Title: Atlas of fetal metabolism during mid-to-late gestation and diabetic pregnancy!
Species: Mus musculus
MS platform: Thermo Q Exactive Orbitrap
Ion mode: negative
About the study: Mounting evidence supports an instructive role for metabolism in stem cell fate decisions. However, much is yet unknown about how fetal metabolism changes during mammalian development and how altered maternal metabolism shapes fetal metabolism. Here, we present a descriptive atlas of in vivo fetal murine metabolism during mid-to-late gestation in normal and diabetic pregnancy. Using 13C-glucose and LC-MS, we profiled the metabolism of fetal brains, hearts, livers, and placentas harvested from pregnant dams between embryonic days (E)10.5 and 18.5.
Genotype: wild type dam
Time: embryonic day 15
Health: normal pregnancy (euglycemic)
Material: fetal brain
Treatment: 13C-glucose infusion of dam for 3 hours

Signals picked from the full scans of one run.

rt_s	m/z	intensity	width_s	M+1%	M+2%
288	148.022	3.9e4	25	-	-
288	392.111	3.8e4	16	-	-
288	198.053	3.7e4	25	-	-
288	233.020	3.5e4	16	-	-
288	231.022	3.4e4	25	-	-
288	209.040	2.5e4	13	-	-
288	394.126	2.3e4	13	-	-
288	296.072	2.2e4	25	-	-
288	317.077	2.1e4	32	-	-
288	134.081	2.0e4	19	-	-
288	234.097	2.0e4	25	-	-
288	325.112	1.9e4	25	-	-
288	139.050	1.7e4	19	-	-
288	185.117	1.4e4	117	-	-
288	169.060	1.2e4	19	-	-
288	287.123	1.2e4	13	-	-
291	188.035	8.7e4	19	-	-
291	319.075	5.4e4	19	-	-
291	322.007	5.1e4	22	-	-
291	390.132	5.1e4	35	-	-
291	210.042	4.2e4	31	-	-
291	390.113	4.1e4	22	-	-
291	145.996	4.0e4	16	-	-
291	148.062	3.9e4	13	-	-
291	148.036	3.8e4	22	-	-
291	148.037	3.6e4	22	-	-
291	283.132	3.6e4	28	-	-
291	265.121	3.5e4	16	-	-
291	232.024	3.4e4	19	-	-
291	359.130	2.8e4	16	-	-
291	147.041	2.6e4	22	-	-
291	199.070	2.6e4	28	-	-
291	322.058	2.4e4	22	-	-
291	418.181	2.4e4	67	-	-
291	312.110	2.3e4	13	-	-
291	84.044	2.1e4	22	-	-
291	146.020	1.9e4	16	-	-
291	220.027	1.7e4	22	-	-
291	95.023	1.5e4	41	-	-
291	201.086	1.5e4	13	-	-
291	177.039	1.3e4	28	-	-
291	199.132	1.1e4	47	-	-
294	74.023	1.5e5	28	-	-
294	104.034	6.0e4	25	-	-
294	293.098	5.4e4	19	-	-
294	100.039	4.7e4	31	-	-
294	168.026	4.4e4	25	-	-
294	139.013	3.9e4	28	-	-
294	357.132	3.8e4	25	-	-
294	337.087	3.2e4	34	-	-
294	182.011	3.1e4	22	-	-
294	216.097	3.1e4	28	-	-
294	278.123	2.8e4	28	-	-
294	82.028	2.5e4	34	-	-
294	143.044	1.8e4	28	-	-
294	70.028	1.7e4	16	-	-
297	267.072	2.1e5	31	12	-
297	182.955	7.2e4	89	-	-
297	176.000	7.1e4	25	-	-
297	406.196	5.9e4	22	-	-
297	209.022	4.1e4	25	-	-
297	134.026	3.5e4	22	-	-
297	126.903	3.1e4	19	-	-
297	380.129	2.1e4	13	-	-
297	211.107	2.1e4	60	-	-
297	185.055	2.0e4	70	-	-
297	244.117	1.8e4	137	-	-
297	80.010	1.7e4	104	-	-
297	284.143	1.5e4	16	-	-
300	320.160	1.9e5	19	16	-
300	140.984	4.5e4	82	-	-
300	171.040	4.1e4	54	-	-
300	185.020	3.5e4	22	-	-
300	320.009	3.4e4	22	-	-
300	230.102	2.7e4	31	-	-
300	372.115	2.6e4	13	-	-
300	125.989	2.3e4	19	-	-
300	219.097	2.2e4	25	-	-
300	168.040	2.1e4	22	-	-
300	342.141	1.9e4	12	-	-
300	276.930	1.6e4	85	-	-
303	429.151	7.5e4	25	28	-
303	336.077	5.4e4	22	-	-
303	320.060	4.7e4	31	-	-
303	407.170	4.5e4	16	-	-
303	299.006	4.4e4	19	-	-
303	182.055	4.1e4	25	-	-
303	404.165	4.0e4	44	-	-
303	116.049	3.5e4	25	-	-
303	206.076	3.2e4	22	-	-
303	351.061	3.0e4	16	-	-
303	367.116	2.3e4	51	-	-
303	142.064	2.2e4	19	-	-
303	415.073	2.2e4	22	-	-
303	215.054	2.1e4	60	-	-
303	640.238	2.0e4	16	-	-
303	451.134	1.8e4	16	-	-
303	457.154	1.7e4	19	-	-
307	155.044	1.7e5	22	-	-
307	259.129	1.4e5	31	9	-
307	180.032	7.0e4	19	-	-
307	106.942	6.3e4	63	-	-
307	265.056	5.0e4	31	-	-
307	241.037	3.2e4	31	-	-
307	298.955	2.6e4	22	-	-
307	203.049	2.5e4	19	-	-
307	170.081	2.2e4	136	-	-
307	204.078	2.2e4	22	-	-
307	242.042	2.1e4	25	-	-
307	141.065	2.0e4	16	-	-
307	340.068	2.0e4	41	-	-
307	166.045	2.0e4	31	-	-
307	221.059	1.7e4	41	-	-
307	132.921	1.3e4	35	-	-
307	199.044	1.3e4	12	-	-
310	99.007	1.3e5	25	-	-
310	338.071	1.1e5	22	-	-
310	172.956	1.1e5	63	-	-
310	225.054	1.1e5	44	-	-
310	154.049	7.8e4	31	-	-
310	315.001	3.8e4	25	-	-
310	340.128	3.7e4	16	-	-
310	436.150	3.2e4	28	-	-
310	373.000	2.1e4	19	-	-
310	158.044	1.9e4	38	-	-
310	367.134	1.8e4	19	-	-
310	243.145	1.4e4	19	-	-
310	336.055	1.4e4	12	-	-
313	317.016	8.1e4	25	-	-
313	389.047	4.7e4	25	-	-
313	293.113	4.6e4	28	-	-
313	392.124	2.9e4	31	-	-
313	176.031	2.2e4	22	-	-
313	154.945	1.5e4	54	-	-
313	303.010	1.3e4	16	-	-
313	126.054	1.1e4	44	-	-
316	391.063	1.8e5	28	12	-
316	192.032	1.7e5	50	11	-
316	221.018	5.0e4	25	-	-
316	410.123	5.0e4	25	-	-
316	121.049	4.1e4	28	-	-
316	103.918	3.6e4	57	-	-
316	129.012	3.3e4	19	-	-
316	157.024	3.0e4	32	-	-
316	129.037	2.9e4	66	-	-
316	104.017	1.5e4	19	-	-
319	372.969	1.1e5	57	-	-
319	414.123	3.0e4	25	-	-
319	184.951	2.4e4	153	-	-
319	217.014	2.4e4	35	-	-
319	417.089	1.2e4	12	-	-
319	793.538	1.2e4	12	-	-
322	191.009	9.8e4	48	-	-
322	182.955	7.0e4	73	-	-
322	191.045	7.0e4	26	-	-
322	213.000	6.4e4	35	-	-
322	402.105	5.8e4	32	-	-
322	363.072	5.2e4	26	-	-
322	129.012	4.0e4	41	-	-
322	129.014	3.9e4	19	-	-
322	129.033	3.8e4	16	-	-
322	129.057	3.4e4	38	-	-
322	190.982	2.9e4	22	-	-
322	391.030	2.8e4	22	-	-
322	159.028	2.6e4	38	-	-
322	191.004	2.1e4	22	-	-
322	166.047	1.9e4	29	-	-
322	275.001	1.9e4	29	-	-
322	405.026	1.8e4	13	-	-
322	127.013	1.5e4	57	-	-
322	364.983	1.4e4	29	-	-
322	110.034	1.2e4	26	-	-
322	219.076	1.2e4	16	-	-
325	146.080	1.9e5	29	8	-
325	222.097	8.5e4	35	-	-
325	412.107	4.3e4	44	-	-
325	185.041	3.6e4	26	-	-
325	236.058	2.9e4	26	-	-
325	261.004	2.8e4	32	-	-
325	127.038	2.6e4	66	-	-
325	279.097	2.6e4	32	-	-
325	252.993	1.9e4	26	-	-
325	114.956	1.8e4	88	-	-
325	362.076	1.8e4	13	-	-
325	385.097	1.3e4	16	-	-
325	121.039	1.1e4	28	-	-
325	94.969	9.5e3	29	-	-
328	191.027	9.2e4	51	-	-
328	187.096	7.0e4	29	-	-
328	184.966	5.0e4	86	-	-
328	191.025	4.8e4	60	-	-
328	116.055	4.2e4	13	-	-
328	129.023	4.1e4	38	-	-
328	343.051	4.0e4	26	-	-
328	191.001	3.9e4	29	-	-
328	191.030	3.7e4	32	-	-
328	433.191	3.6e4	29	-	-
328	443.105	3.6e4	19	-	-
328	129.008	2.1e4	29	-	-
328	166.956	2.1e4	48	-	-
